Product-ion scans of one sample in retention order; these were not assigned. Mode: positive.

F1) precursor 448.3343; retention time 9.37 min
  81.0633 / 44
  91.0525 / 89
  119.0454 / 77
  123.0430 / 213
  132.1005 / 66
  132.9965 / 51
  136.0749 / 999
  137.0603 / 59
  147.0452 / 134
  165.0544 / 793
  175.1461 / 75
  182.0807 / 214
  183.0825 / 56
  184.0732 / 66

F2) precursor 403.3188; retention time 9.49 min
  115.9624 / 213
  116.9700 / 69
  133.9709 / 59
  137.0959 / 186
  150.9548 / 59
  164.0818 / 77
  165.0905 / 999
  166.0925 / 189
  191.1073 / 89
  205.1223 / 74
  233.1470 / 85
  245.9374 / 89
  319.1918 / 119
  337.2026 / 76

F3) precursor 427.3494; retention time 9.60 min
  133.0995 / 212
  147.1156 / 271
  149.0941 / 214
  151.0758 / 184
  165.0896 / 999
  175.1471 / 291
  177.1612 / 177
  187.1493 / 187
  189.1624 / 276
  191.1072 / 188
  201.1635 / 366
  203.1777 / 200
  205.1210 / 182
  215.1806 / 314

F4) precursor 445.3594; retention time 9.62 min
  149.0951 / 641
  150.0982 / 95
  151.0757 / 88
  163.1106 / 80
  165.0903 / 999
  166.0936 / 95
  175.1124 / 65
  177.0904 / 174
  191.1063 / 190
  203.1075 / 146
  205.1211 / 260
  219.1356 / 57
  231.1375 / 73
  427.3569 / 66

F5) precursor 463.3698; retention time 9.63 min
  149.0949 / 164
  163.1108 / 90
  165.0901 / 999
  166.0934 / 107
  175.1116 / 60
  177.0901 / 150
  189.0917 / 42
  191.1057 / 198
  203.1063 / 161
  203.1426 / 47
  205.1212 / 272
  219.1372 / 84
  231.1380 / 86
  427.3566 / 138

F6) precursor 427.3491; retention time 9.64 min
  137.0946 / 72
  149.0953 / 135
  163.1113 / 103
  165.0901 / 999
  166.0936 / 116
  175.1106 / 68
  177.0903 / 161
  187.1114 / 44
  189.0907 / 51
  191.1053 / 161
  203.1062 / 105
  205.1214 / 171
  219.1367 / 68

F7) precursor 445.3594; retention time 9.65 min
  137.0950 / 66
  149.0949 / 187
  163.1105 / 105
  165.0902 / 999
  166.0930 / 109
  175.1108 / 89
  177.0901 / 196
  189.0902 / 87
  191.1051 / 185
  203.1064 / 152
  205.1209 / 262
  219.1371 / 74
  231.1376 / 94
  427.3566 / 56

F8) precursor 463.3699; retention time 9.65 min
  149.0951 / 125
  163.1113 / 84
  165.0900 / 999
  166.0933 / 110
  175.1112 / 65
  177.0901 / 151
  189.0898 / 48
  191.1060 / 167
  203.1061 / 129
  205.1214 / 253
  217.1216 / 48
  219.1374 / 90
  231.1368 / 77
  427.3567 / 123

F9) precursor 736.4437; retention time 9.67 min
  130.0496 / 47
  162.0213 / 245
  165.0900 / 800
  166.0941 / 90
  179.0476 / 804
  233.0579 / 336
  245.0595 / 65
  291.0624 / 55
  308.0907 / 999
  309.0908 / 133
  310.0886 / 46
  428.3673 / 59

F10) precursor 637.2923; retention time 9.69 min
  147.1149 / 150
  239.0460 / 110
  295.1078 / 67
  337.0229 / 524
  338.0247 / 84
  393.0862 / 462
  394.0938 / 67
  469.1171 / 104
  525.1793 / 414
  526.1807 / 146
  581.2407 / 999
  582.2458 / 333
  583.2522 / 61
  637.3002 / 240

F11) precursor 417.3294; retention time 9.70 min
  105.0693 / 77
  145.1045 / 59
  147.1176 / 172
  148.1178 / 59
  159.1152 / 99
  161.1310 / 999
  162.1364 / 149
  173.1332 / 63
  187.1420 / 64
  191.1751 / 56
  255.2108 / 717
  256.2156 / 197
  273.2192 / 778
  274.2222 / 90

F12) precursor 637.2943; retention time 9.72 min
  147.1149 / 114
  239.0473 / 82
  337.0230 / 517
  338.0234 / 54
  393.0858 / 553
  394.0906 / 77
  469.1175 / 96
  525.1790 / 468
  526.1850 / 137
  581.2422 / 999
  582.2444 / 371
  583.2488 / 56

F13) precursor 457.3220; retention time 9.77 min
  95.0844 / 103
  137.0951 / 135
  144.1023 / 73
  149.0967 / 137
  165.0546 / 121
  165.0916 / 999
  166.0953 / 189
  177.0902 / 97
  179.1001 / 69
  188.0694 / 176
  191.1038 / 99
  203.1085 / 79
  205.1250 / 73
  330.0750 / 91

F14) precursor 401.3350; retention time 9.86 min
  109.0627 / 49
  137.0585 / 999
  138.0615 / 101
  151.0739 / 47
  163.0755 / 117
  177.0903 / 359
  178.0946 / 42
  191.1046 / 156

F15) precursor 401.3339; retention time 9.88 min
  109.0636 / 43
  137.0584 / 999
  138.0622 / 79
  163.0738 / 128
  177.0907 / 325
  191.1066 / 107

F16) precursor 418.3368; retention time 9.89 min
  136.0506 / 267
  137.0584 / 764
  138.0655 / 322
  150.0662 / 122
  151.0728 / 58
  161.0590 / 56
  163.0751 / 87
  175.0738 / 133
  177.0898 / 999
  178.0943 / 114
  191.1071 / 86
  192.1146 / 50
  400.3326 / 899
  401.3374 / 219

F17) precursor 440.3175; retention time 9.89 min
  158.0341 / 999
  159.0376 / 93
  160.0506 / 105
  165.0847 / 45
  199.0717 / 224
  305.2822 / 730
  306.2863 / 88
  422.3125 / 66
  438.1964 / 54

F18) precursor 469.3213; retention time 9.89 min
  187.0360 / 999
  188.0380 / 104

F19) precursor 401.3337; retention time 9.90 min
  109.0632 / 52
  137.0584 / 999
  138.0620 / 80
  163.0745 / 116
  177.0901 / 305
  191.1060 / 114

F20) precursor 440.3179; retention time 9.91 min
  137.0576 / 52
  158.0330 / 999
  159.0374 / 114
  160.0501 / 104
  199.0722 / 131
  305.2812 / 627
  306.2831 / 114
  422.3176 / 41

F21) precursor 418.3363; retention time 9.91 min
  109.1000 / 48
  136.0507 / 265
  137.0584 / 751
  138.0656 / 324
  150.0661 / 120
  161.0587 / 48
  163.0742 / 90
  175.0747 / 97
  177.0902 / 999
  178.0940 / 139
  191.1058 / 83
  192.1123 / 50
  400.3327 / 939
  401.3359 / 260

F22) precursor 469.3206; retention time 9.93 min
  187.0358 / 999
  188.0383 / 116
  469.3276 / 127

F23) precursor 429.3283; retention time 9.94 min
  135.1158 / 127
  137.0585 / 149
  149.0957 / 209
  151.0732 / 374
  165.0555 / 158
  165.0903 / 999
  166.0945 / 138
  167.0707 / 840
  168.0721 / 285
  191.1053 / 140
  193.0868 / 170
  205.0824 / 145
  205.1209 / 180
  207.0990 / 183

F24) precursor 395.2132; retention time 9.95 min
  116.9753 / 168
  130.9995 / 208
  148.9604 / 226
  170.9954 / 208
  173.0090 / 333
  174.9897 / 999
  176.9854 / 296
  177.0034 / 265
  184.9892 / 183
  185.0066 / 239
  189.0056 / 708
  191.0050 / 251
  199.0262 / 215
  203.0207 / 263

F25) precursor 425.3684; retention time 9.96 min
  109.0985 / 141
  121.1007 / 183
  133.0987 / 113
  135.1159 / 141
  151.0749 / 159
  161.1318 / 157
  165.0900 / 999
  175.1454 / 224
  177.1616 / 113
  191.1025 / 130
  191.1767 / 148
  201.1628 / 125
  313.2043 / 165
  331.2128 / 173

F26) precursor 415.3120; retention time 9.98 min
  109.1000 / 118
  147.1127 / 190
  157.1010 / 322
  159.1175 / 258
  175.1082 / 106
  177.0879 / 184
  211.1481 / 105
  253.1956 / 999
  254.1982 / 168
  255.2087 / 111
  271.2062 / 579
  272.2111 / 130
  400.3348 / 123
  413.3128 / 100

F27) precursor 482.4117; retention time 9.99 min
  85.0268 / 540
  144.1003 / 394
  147.1123 / 227
  177.0878 / 218
  187.0342 / 999
  188.0414 / 307
  228.2283 / 255
  251.0919 / 214
  281.1393 / 243
  317.2549 / 241
  319.2603 / 449
  320.2642 / 187
  464.3485 / 187
  479.3310 / 231

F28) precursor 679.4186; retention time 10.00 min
  109.0998 / 68
  122.0263 / 107
  130.0498 / 132
  165.0902 / 516
  166.0958 / 135
  221.1211 / 75
  234.0445 / 147
  251.0678 / 999
  252.0750 / 273
  253.0623 / 86
  428.3575 / 137
  508.5133 / 84
  509.5159 / 92
  571.4713 / 84

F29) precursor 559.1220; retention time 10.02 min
  117.0679 / 363
  177.1159 / 333
  180.1399 / 346
  181.0822 / 333
  207.0656 / 300
  223.0649 / 398
  225.0525 / 467
  226.0368 / 317
  286.0139 / 320
  300.0927 / 385
  301.0566 / 346
  302.0592 / 330
  357.0639 / 999
  557.3779 / 343

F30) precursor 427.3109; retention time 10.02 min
  107.0865 / 136
  121.0999 / 126
  135.1182 / 122
  149.0947 / 694
  149.1320 / 146
  151.0740 / 999
  165.0904 / 520
  166.0841 / 134
  175.1091 / 121
  177.0891 / 135
  191.1046 / 749
  191.1785 / 271
  205.1231 / 135
  221.1147 / 154

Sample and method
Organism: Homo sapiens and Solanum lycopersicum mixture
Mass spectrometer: maXis
This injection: extract: 70/30 methanol/water, SPE Oasis HLB; serum percent: 0; material: mixture of human serum (NIST SRM 1950), human fecal extracts and tomato seedling extract
Data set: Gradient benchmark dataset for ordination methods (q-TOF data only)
